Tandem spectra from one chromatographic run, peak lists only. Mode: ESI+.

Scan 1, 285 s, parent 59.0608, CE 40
59.0608 100.00, 51.4964 1.67

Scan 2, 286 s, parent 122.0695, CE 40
104.0706 85.07, 95.0495 100.00, 80.0496 80.04, 75.9278 49.81

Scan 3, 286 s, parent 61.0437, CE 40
305.1823 0.62, 304.2038 0.61, 227.3496 1.11, 182.5405 0.54, 179.4562 0.70, 172.4576 0.58, 163.9907 0.52, 142.7673 0.58, 75.5782 0.52, 69.5847 0.64, 61.0400 100.00

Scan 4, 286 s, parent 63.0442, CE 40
63.0442 100.00

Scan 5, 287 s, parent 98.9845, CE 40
98.9845 100.00, 82.0652 2.35

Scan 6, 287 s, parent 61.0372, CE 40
61.0400 100.00

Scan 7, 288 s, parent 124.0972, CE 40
83.0609 100.00

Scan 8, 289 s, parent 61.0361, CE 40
61.0400 100.00

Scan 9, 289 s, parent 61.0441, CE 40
61.0400 100.00

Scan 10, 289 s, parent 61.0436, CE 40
61.0400 100.00

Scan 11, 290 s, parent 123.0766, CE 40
108.0912 28.95, 95.0857 31.48, 81.0702 100.00, 80.0498 57.57

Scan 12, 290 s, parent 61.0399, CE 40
61.0400 100.00

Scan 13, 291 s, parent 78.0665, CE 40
75.0117 23.78, 61.0400 100.00

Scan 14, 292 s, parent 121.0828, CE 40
97.9287 9.83, 91.9818 10.71, 78.9206 10.96, 61.0400 100.00

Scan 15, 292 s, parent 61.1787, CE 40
61.0400 100.00

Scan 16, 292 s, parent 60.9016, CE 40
61.0400 100.00

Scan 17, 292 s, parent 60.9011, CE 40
135.0670 0.69, 93.3400 0.70, 80.8963 0.65, 61.0400 100.00

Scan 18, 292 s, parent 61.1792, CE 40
61.0400 100.00

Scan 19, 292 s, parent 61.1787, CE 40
61.0400 100.00

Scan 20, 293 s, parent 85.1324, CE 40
85.1324 59.81, 68.1297 100.00, 66.1156 43.48

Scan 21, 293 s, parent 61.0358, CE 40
61.0400 100.00, 61.0062 0.51

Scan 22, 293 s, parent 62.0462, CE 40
62.0433 100.00, 62.0372 65.14

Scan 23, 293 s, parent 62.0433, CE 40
62.0432 100.00, 62.0371 60.60

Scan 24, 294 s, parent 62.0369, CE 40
62.0433 100.00, 62.0372 66.60

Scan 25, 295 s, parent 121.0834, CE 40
74.2237 89.26, 72.8348 90.53, 61.0401 100.00

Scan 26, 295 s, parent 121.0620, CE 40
98.7874 94.82, 84.2896 100.00

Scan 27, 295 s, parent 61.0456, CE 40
56.9486 100.00

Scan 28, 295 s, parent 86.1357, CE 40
71.0730 100.00, 70.9803 14.17, 69.0336 46.38, 58.0654 21.05

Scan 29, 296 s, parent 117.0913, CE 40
99.1005 58.45, 59.0733 100.00, 58.0655 78.66, 55.0720 40.65

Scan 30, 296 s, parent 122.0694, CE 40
104.0707 100.00, 95.0491 84.16, 94.0656 74.39, 61.0398 85.12

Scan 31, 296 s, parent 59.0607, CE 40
59.0607 100.00, 59.0494 18.04, 58.0655 57.03

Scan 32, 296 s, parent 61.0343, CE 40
61.0399 100.00

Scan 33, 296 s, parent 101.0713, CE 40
101.0716 45.95, 83.0493 24.72, 59.0607 100.00, 55.0545 44.34

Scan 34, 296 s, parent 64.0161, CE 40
58.0275 100.00, 50.3072 94.63

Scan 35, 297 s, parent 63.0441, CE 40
63.0441 100.00

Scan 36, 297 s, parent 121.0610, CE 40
99.6016 72.85, 95.5476 59.96, 90.6074 63.18, 78.4022 57.47, 69.4427 56.64, 61.0399 100.00, 50.6160 59.13

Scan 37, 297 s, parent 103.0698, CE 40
93.4108 87.00, 88.3277 100.00, 74.9847 91.76

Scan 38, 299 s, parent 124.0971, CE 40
105.8242 63.11, 102.0151 54.00, 97.4952 58.63, 83.0606 100.00, 56.2636 47.95

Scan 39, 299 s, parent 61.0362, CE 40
61.0400 100.00

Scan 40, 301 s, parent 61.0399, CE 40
61.0400 100.00

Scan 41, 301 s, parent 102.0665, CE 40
79.1643 81.67, 62.7944 100.00

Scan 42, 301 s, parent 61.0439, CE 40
61.0400 100.00

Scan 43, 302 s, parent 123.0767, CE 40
81.0703 100.00

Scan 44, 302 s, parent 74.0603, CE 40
74.0603 100.00, 59.0733 2.88

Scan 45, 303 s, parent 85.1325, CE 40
85.1325 62.30, 68.1298 100.00, 66.1157 49.66

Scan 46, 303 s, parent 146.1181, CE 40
100.1119 100.00, 50.7520 70.25

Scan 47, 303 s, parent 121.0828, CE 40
115.8666 98.10, 100.2794 100.00

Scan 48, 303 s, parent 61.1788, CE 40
50.0907 100.00

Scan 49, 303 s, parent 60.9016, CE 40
56.5070 100.00

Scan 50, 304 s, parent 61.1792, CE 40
61.0400 100.00

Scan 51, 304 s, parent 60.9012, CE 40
54.2639 90.82, 52.7376 100.00

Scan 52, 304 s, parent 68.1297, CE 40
68.1298 4.11, 66.1157 100.00

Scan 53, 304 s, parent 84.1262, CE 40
56.0500 100.00

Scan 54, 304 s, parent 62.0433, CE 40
62.0433 100.00, 62.0372 60.60

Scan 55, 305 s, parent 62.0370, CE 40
62.0433 100.00, 62.0371 70.26

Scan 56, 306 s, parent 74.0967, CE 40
74.0966 100.00, 58.0655 0.60

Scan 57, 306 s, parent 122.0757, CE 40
107.0731 70.29, 95.0495 100.00, 90.8938 57.81, 80.0494 70.24, 79.0542 57.86, 71.8819 56.28

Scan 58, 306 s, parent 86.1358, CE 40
71.0732 100.00, 69.0337 55.75, 58.0655 26.17

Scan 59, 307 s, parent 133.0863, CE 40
125.8620 37.48, 105.0710 100.00, 91.0549 43.82, 53.8953 32.96

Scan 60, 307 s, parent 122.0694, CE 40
104.0709 87.03, 95.0495 100.00, 80.0497 74.63, 51.9692 63.06

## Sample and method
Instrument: Thermo Q Exactive HF-X Orbitrap
Method: positive ion data-dependent MS/MS
Run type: pooled QC
Run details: material: Blood (serum); chromatography: HILIC; SeQuant ZIC- pHILIC (150 x 2.1mm,5um)
Project: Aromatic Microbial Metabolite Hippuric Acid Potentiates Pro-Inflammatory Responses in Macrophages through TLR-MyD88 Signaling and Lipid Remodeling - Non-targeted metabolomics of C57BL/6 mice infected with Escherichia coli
